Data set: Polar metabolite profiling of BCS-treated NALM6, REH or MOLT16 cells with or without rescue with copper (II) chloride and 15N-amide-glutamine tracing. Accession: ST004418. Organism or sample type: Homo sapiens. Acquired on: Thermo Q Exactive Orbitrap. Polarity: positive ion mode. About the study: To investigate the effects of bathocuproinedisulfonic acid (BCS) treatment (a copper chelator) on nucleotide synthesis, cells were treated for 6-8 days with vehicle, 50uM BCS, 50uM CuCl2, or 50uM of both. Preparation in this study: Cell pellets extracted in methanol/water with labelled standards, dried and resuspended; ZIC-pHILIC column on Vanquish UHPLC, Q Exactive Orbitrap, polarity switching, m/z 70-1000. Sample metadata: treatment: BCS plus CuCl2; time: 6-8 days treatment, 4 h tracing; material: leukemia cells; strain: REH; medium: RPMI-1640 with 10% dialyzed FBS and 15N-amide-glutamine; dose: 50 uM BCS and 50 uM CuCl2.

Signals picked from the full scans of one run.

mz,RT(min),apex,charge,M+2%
130.050,12.58,6.8e6,-,-
165.088,12.58,2.7e6,-,-
148.061,12.58,2.5e6,1,-
278.086,12.58,1.7e6,1,-
185.092,12.58,1.4e6,-,-
257.076,12.58,1.2e6,-,-
321.091,12.58,1.1e6,-,-
505.070,12.58,1.1e6,-,-
180.087,12.63,7.9e6,-,-
133.097,12.93,1.2e6,-,-
130.050,13.01,3.9e6,-,-
408.112,13.21,1.9e6,1,3
363.055,13.24,2.4e6,1,3
380.081,13.24,9.5e5,1,-
385.037,13.26,1.8e6,1,3
118.086,13.29,1.3e6,-,-
347.071,13.29,9.8e5,1,3
118.086,13.87,1.2e6,-,-
344.057,13.95,1.5e7,1,2
322.075,13.95,1.5e7,1,2
665.127,13.95,3.1e6,1,8
360.032,13.95,2.4e6,1,7
367.133,13.95,2.3e6,1,3
304.065,13.95,1.5e6,1,-
366.039,13.95,1.0e6,1,-
130.087,14.05,1.4e6,1,-
147.113,14.05,1.2e6,-,-
155.127,14.10,5.2e6,-,-
137.104,14.10,2.8e6,-,-
175.119,14.66,5.7e7,1,-
185.127,14.68,2.4e7,-,-
184.124,14.68,1.1e6,-,-
118.086,14.94,1.2e6,-,-
118.086,15.35,1.2e6,-,-
226.180,16.94,1.1e6,-,-
176.103,17.20,5.3e6,-,-
118.086,17.20,1.2e6,-,-
163.072,17.46,1.9e6,1,-
128.954,17.82,1.3e6,-,-
165.087,17.95,7.2e6,-,-
128.954,18.18,1.9e6,-,-
128.954,18.84,2.7e8,-,-
158.165,18.92,1.8e6,-,-
128.948,18.97,3.4e6,-,-
128.915,18.97,1.2e6,-,-
130.958,18.99,3.1e6,-,-
634.817,18.99,1.1e6,-,-
676.805,19.01,6.5e6,1,-
276.913,19.01,2.2e6,-,-
561.826,19.01,1.0e6,-,-
340.880,19.04,8.1e7,1,2
380.873,19.04,4.9e7,1,2
446.845,19.04,3.6e7,1,-
486.838,19.04,1.8e7,1,-
552.812,19.04,1.6e7,1,-
208.939,19.04,8.8e6,-,-
592.828,19.04,7.3e6,1,5
614.807,19.04,6.4e6,1,5
698.788,19.04,5.5e6,1,6
129.957,19.04,5.2e6,-,-
906.773,19.04,4.1e6,1,-
720.771,19.04,3.2e6,1,-
420.866,19.04,2.6e6,-,-
804.754,19.04,2.3e6,1,-
764.732,19.04,2.2e6,-,-
928.756,19.04,2.0e6,-,-
354.894,19.04,1.9e6,-,-
698.761,19.04,1.8e6,-,-
696.816,19.04,1.8e6,1,-
623.826,19.04,1.4e6,1,-
541.821,19.04,1.3e6,-,-
749.795,19.04,1.1e6,-,-
550.840,19.04,9.7e5,-,-
424.863,19.06,1.5e7,1,3
508.847,19.06,8.5e6,-,-
654.827,19.06,8.1e6,1,5
530.829,19.06,7.2e6,1,-
636.790,19.06,6.1e6,-,-
658.772,19.06,5.2e6,1,-
314.902,19.06,4.5e6,-,-
782.770,19.06,2.8e6,-,-
760.787,19.06,2.8e6,1,-
727.817,19.06,1.9e6,1,-
844.768,19.06,1.9e6,-,-
826.736,19.06,1.8e6,1,-
128.914,19.06,1.3e6,-,-
539.848,19.06,1.2e6,-,-
466.840,19.06,1.1e6,-,-
519.839,19.06,1.1e6,-,-
234.905,19.06,9.7e5,-,-
274.909,19.09,1.3e8,1,-
318.899,19.09,2.1e7,1,2
632.844,19.09,7.4e6,-,-
738.809,19.09,4.8e6,1,-
685.824,19.09,2.4e6,-,-
778.824,19.09,1.8e6,1,-
853.787,19.09,1.7e6,1,-
674.832,19.09,1.6e6,-,-
707.807,19.09,1.5e6,-,-
665.819,19.09,1.5e6,1,-
864.779,19.09,1.2e6,-,-
791.789,19.09,1.0e6,-,-
605.792,19.09,1.0e6,-,-
842.796,19.09,9.6e5,-,-
128.954,19.11,4.7e8,-,-
234.917,19.11,1.4e8,1,1
168.946,19.11,5.3e7,1,-
402.881,19.11,1.6e7,1,3
296.917,19.11,1.2e7,-,-
570.845,19.11,9.8e6,1,-
486.864,19.11,9.3e6,1,5
464.882,19.11,8.7e6,1,4
716.826,19.11,6.6e6,1,-
548.867,19.11,6.3e6,1,5
592.802,19.11,5.6e6,-,-
800.807,19.11,4.8e6,-,-
252.928,19.11,4.7e6,-,-
822.791,19.11,4.0e6,-,-
968.772,19.11,3.2e6,1,-
358.891,19.11,2.0e6,-,-
643.836,19.11,1.8e6,-,-
581.837,19.11,1.8e6,1,-
358.917,19.11,1.6e6,-,-
742.754,19.11,1.6e6,-,-
780.797,19.11,1.4e6,1,-
895.781,19.11,1.4e6,1,-
758.814,19.11,1.3e6,-,-
948.760,19.11,1.2e6,-,-
499.827,19.11,1.0e6,-,-
526.884,19.13,6.3e6,1,6
380.898,19.13,5.7e6,1,3
884.789,19.13,4.4e6,1,6
694.843,19.13,3.0e6,-,-
610.861,19.13,2.6e6,1,-
990.755,19.13,2.4e6,-,-
769.806,19.13,2.1e6,1,-
811.799,19.13,1.5e6,1,-
601.847,19.13,1.4e6,-,-
612.834,19.13,1.4e6,-,-
448.849,19.13,9.6e5,-,-
130.958,19.16,3.7e6,-,-
128.949,19.16,3.2e6,-,-
212.936,19.16,3.2e6,-,-
937.775,19.16,1.1e6,-,-
274.894,19.16,1.0e6,-,-
128.949,19.18,2.4e6,-,-
128.993,19.18,1.0e6,-,-
128.915,19.21,1.1e6,-,-
146.165,19.47,1.6e6,-,-
74.097,19.47,9.5e5,-,-
144.928,19.60,8.0e6,-,-
160.902,19.67,2.3e6,-,-
290.883,19.67,1.9e6,1,7
356.855,19.67,1.1e6,-,-
250.891,19.70,2.5e6,1,7
184.920,19.72,1.3e6,-,-
144.928,19.75,1.4e7,1,7
162.900,19.77,1.6e6,-,-
306.857,19.77,1.2e6,-,-
118.086,19.77,1.1e6,-,-
78.956,19.80,1.9e6,-,-
266.865,19.80,1.9e6,1,14
200.894,19.82,1.2e6,-,-
178.874,19.88,1.5e6,-,-
160.902,19.90,1.4e7,1,15
282.839,19.90,1.6e6,1,22
94.930,19.98,3.5e6,-,-
